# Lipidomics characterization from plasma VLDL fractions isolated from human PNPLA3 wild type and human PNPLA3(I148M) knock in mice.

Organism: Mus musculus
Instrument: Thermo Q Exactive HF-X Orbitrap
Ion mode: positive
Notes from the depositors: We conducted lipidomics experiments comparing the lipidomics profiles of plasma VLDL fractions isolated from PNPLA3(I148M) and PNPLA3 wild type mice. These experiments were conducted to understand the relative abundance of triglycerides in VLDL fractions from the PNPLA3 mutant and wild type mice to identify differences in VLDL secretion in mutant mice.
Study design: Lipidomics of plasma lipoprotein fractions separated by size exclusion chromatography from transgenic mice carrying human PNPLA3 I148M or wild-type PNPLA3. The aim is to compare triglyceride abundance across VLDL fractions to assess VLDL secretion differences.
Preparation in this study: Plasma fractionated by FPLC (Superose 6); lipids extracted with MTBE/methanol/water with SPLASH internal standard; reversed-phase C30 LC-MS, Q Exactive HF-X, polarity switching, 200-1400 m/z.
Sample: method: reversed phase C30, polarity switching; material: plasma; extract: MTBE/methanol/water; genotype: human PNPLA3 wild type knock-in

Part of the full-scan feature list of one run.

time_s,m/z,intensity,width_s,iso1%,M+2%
1213,818.724,1.7e6,9,65,16
1214,792.708,7.6e5,9,61,-
1217,849.695,9.3e5,16,63,-
1218,844.740,5.8e6,16,57,17
1218,875.711,3.5e6,8,63,20
1219,870.755,2.0e7,8,61,19
1219,970.787,1.6e7,6,71,26
1219,975.742,2.0e6,6,68,29
1219,941.792,1.8e6,8,65,24
1219,1041.824,1.2e6,6,81,31
1220,894.755,1.4e7,7,63,-
1220,899.711,2.0e6,7,66,-
1220,965.792,1.2e6,6,69,-
1220,997.805,7.5e5,10,-,-
1221,944.771,5.9e6,6,72,-
1222,949.727,7.8e5,6,76,-
1223,896.771,2.7e7,11,61,22
1223,901.726,4.5e6,9,63,20
1223,967.808,2.5e6,11,67,21
1228,868.740,1.2e6,6,54,-
1230,946.787,6.2e7,5,70,23
1230,951.742,5.1e6,6,61,21
1230,1017.824,4.1e6,5,76,30
1230,996.801,1.2e6,5,65,-
1230,832.739,1.1e6,6,49,-
1230,908.771,9.2e5,12,66,-
1230,870.755,2.5e7,6,62,19
1230,875.711,2.6e6,9,65,19
1230,941.703,7.8e5,6,70,-
1230,963.814,6.9e5,6,78,-
1231,920.771,8.2e7,5,66,27
1231,925.726,7.1e6,6,63,-
1231,991.808,6.3e6,5,67,27
1231,973.804,2.0e6,10,-,-
1231,941.792,2.0e6,6,72,28
1231,230.187,7.7e5,6,-,-
1231,988.815,7.5e5,5,61,-
1235,858.755,2.6e6,7,61,-
1235,884.771,1.6e6,9,62,27
1238,844.739,1.3e6,7,57,-
1239,285.131,7.3e5,277,-,-
1240,922.787,4.5e7,8,64,23
1240,927.742,4.9e6,7,66,26
1240,993.824,3.4e6,7,65,24
1240,934.787,8.7e5,6,80,-
1242,896.771,5.5e7,6,64,-
1242,901.726,6.4e6,6,62,-
1242,967.808,4.5e6,5,68,-
1242,908.771,1.2e6,7,67,-
1242,998.818,8.0e5,8,87,29
1243,794.723,1.2e6,8,67,-
1244,882.755,7.1e5,5,75,-
1247,846.755,5.5e7,6,60,18
1247,851.711,5.8e6,6,56,18
1247,917.792,4.2e6,6,71,21
1247,217.105,1.4e6,475,-,-
1248,820.739,7.4e6,6,58,19
1248,825.695,7.9e5,11,59,-
1250,898.786,1.3e8,6,64,22
1250,903.742,7.8e6,6,60,23
1250,224.691,1.2e6,6,-,-
1250,919.716,9.0e5,5,49,-
1250,965.828,8.9e5,6,85,-
1250,224.698,8.8e5,7,-,-
1250,224.942,7.1e5,6,-,-
1251,969.824,9.1e6,6,67,22
1251,576.508,7.1e5,5,-,-
1252,218.188,2.1e6,7,21,-
1252,939.812,1.6e6,7,89,-
1252,218.438,1.2e6,7,-,-
1252,928.797,1.1e6,6,60,-
1252,872.771,2.3e8,7,62,20
1252,943.808,1.8e7,6,64,22
1252,877.726,1.6e7,7,56,19
1252,218.194,1.9e6,6,18,-
1252,893.700,1.7e6,6,69,20
1252,915.815,1.7e6,5,63,-
1252,218.445,1.2e6,6,-,-
1252,599.503,1.0e6,6,37,-
1252,1029.882,9.9e5,7,73,-
1252,927.808,9.5e5,10,-,-
1252,790.687,7.2e5,141,-,-
1253,575.503,1.1e6,7,-,-
1255,953.758,1.7e6,6,66,28
1255,858.755,7.6e5,5,-,-
1256,948.802,2.6e7,6,70,25
1256,972.801,3.0e6,5,84,-
1256,1019.840,1.7e6,6,66,32
1258,922.787,7.3e7,6,67,-
1258,927.742,5.7e6,6,66,-
1258,993.824,4.8e6,6,73,-
1258,910.788,1.3e6,12,58,-
1258,700.632,8.9e5,7,-,-
1258,230.691,6.7e5,6,-,-
1259,808.739,7.3e5,7,66,-
1260,896.771,1.6e7,5,61,-
1260,886.787,5.1e6,6,69,24
1260,974.816,3.4e6,11,72,-
1260,901.726,1.5e6,6,70,-
1260,967.808,9.7e5,5,60,-
1261,891.742,7.4e5,5,52,-
1262,860.771,8.3e6,6,61,19
1262,865.727,9.9e5,6,68,-
1262,851.677,6.9e5,8,73,-
1264,708.610,1.2e6,17,-,-
1265,929.758,3.5e6,7,65,23
1265,953.758,1.2e6,5,64,-
1266,924.802,3.2e7,8,66,-
1266,995.840,2.2e6,8,74,30
1267,903.742,4.8e6,5,69,-
1267,969.824,3.6e6,6,58,-
1268,898.787,4.7e7,6,64,-
1269,951.820,3.7e6,17,41,-
1270,872.771,1.1e7,6,61,-
1271,900.837,1.6e7,3,59,17
1271,834.754,1.4e7,6,55,19
1271,856.809,1.8e6,5,47,-
1271,850.728,1.6e6,4,44,-
1272,829.799,2.6e8,6,56,16
1272,828.793,1.7e7,6,-,-
1272,570.547,4.3e6,6,36,-
1272,207.445,2.3e6,6,19,-
1272,207.451,2.0e6,6,19,-
1272,872.842,1.9e6,5,54,-
1272,882.826,1.6e6,5,54,-
1272,885.823,1.5e6,5,48,-
1272,523.472,1.5e6,6,38,-
1272,896.841,1.2e6,7,79,-
1272,899.832,1.1e6,5,-,-
1272,207.702,1.1e6,6,-,-
1272,986.911,1.1e6,4,66,-
1272,871.846,1.1e6,4,-,-
1272,884.837,8.0e5,3,-,-
1272,833.747,7.7e5,5,-,-
1273,207.696,1.3e6,6,-,-
1273,977.835,8.1e5,10,-,-
1273,936.803,8.9e5,7,71,-
1273,439.383,7.9e5,8,-,-
1274,900.801,1.6e8,5,63,21
1274,822.755,1.0e7,6,62,18
1274,971.839,9.9e6,6,72,24
1274,905.758,4.8e6,6,74,29
1274,984.879,1.8e6,20,-,-
1274,225.195,1.6e6,6,-,-
1274,225.202,1.2e6,6,-,-
1274,225.446,9.6e5,6,-,-
1274,921.732,8.4e5,5,-,-
1274,968.845,8.1e5,4,-,-
1274,967.843,7.8e5,5,-,-
1275,224.787,8.2e5,12,-,-
1275,268.014,7.4e5,349,-,-
1276,601.519,2.1e6,8,41,-
1276,666.659,9.1e5,21,-,-
1276,380.337,8.8e5,412,-,-
1276,293.233,7.4e5,259,-,-
1277,874.787,4.4e8,6,61,21
1277,945.824,3.1e7,6,65,22
1277,218.692,3.8e6,6,21,-
1277,218.698,3.2e6,6,21,-
1277,941.831,2.5e6,7,93,47
1277,917.830,2.5e6,6,64,-
1277,682.654,2.4e6,270,28,-
1277,218.942,2.4e6,6,-,-
1277,218.949,2.1e6,6,-,-
1277,916.835,1.8e6,5,-,-
1277,929.824,1.8e6,7,-,-
1277,930.814,1.7e6,6,60,-
1277,895.716,1.6e6,7,62,26
1277,577.518,1.4e6,8,30,-
1277,699.604,1.3e6,10,48,-
1277,1031.899,1.3e6,6,67,-
1277,796.741,1.2e6,7,65,-
1277,910.787,7.9e5,6,-,-
1278,879.742,1.4e7,9,64,24
1278,575.504,2.3e6,7,36,-
1278,367.325,6.7e5,337,-,-
1279,997.855,1.1e6,10,78,-
1279,848.771,8.3e7,5,59,20
1279,926.817,1.6e7,7,69,26
1279,919.807,5.7e6,5,66,24
1279,915.815,8.5e5,10,-,-
1279,212.188,7.3e5,10,-,-
1280,853.726,5.1e6,6,58,17
1282,245.124,4.5e6,689,-,-
1282,912.802,1.1e6,6,63,-
1284,976.834,1.6e6,7,67,-
1286,723.659,1.6e6,5,45,-
1287,862.787,6.7e6,7,65,19
1287,327.250,2.2e6,19,-,-
1287,867.742,8.1e5,6,58,-
1287,950.818,5.0e6,7,71,-
1287,704.635,2.1e6,19,-,-
1287,721.586,8.5e5,20,-,-
1288,836.771,3.1e6,6,60,17
1288,914.818,1.6e6,7,69,-
1288,931.773,1.1e6,6,66,-
1289,707.607,2.8e6,19,-,-
1289,355.282,7.5e5,19,23,-
1291,888.802,6.1e6,7,65,22
1291,924.803,3.9e6,6,68,-
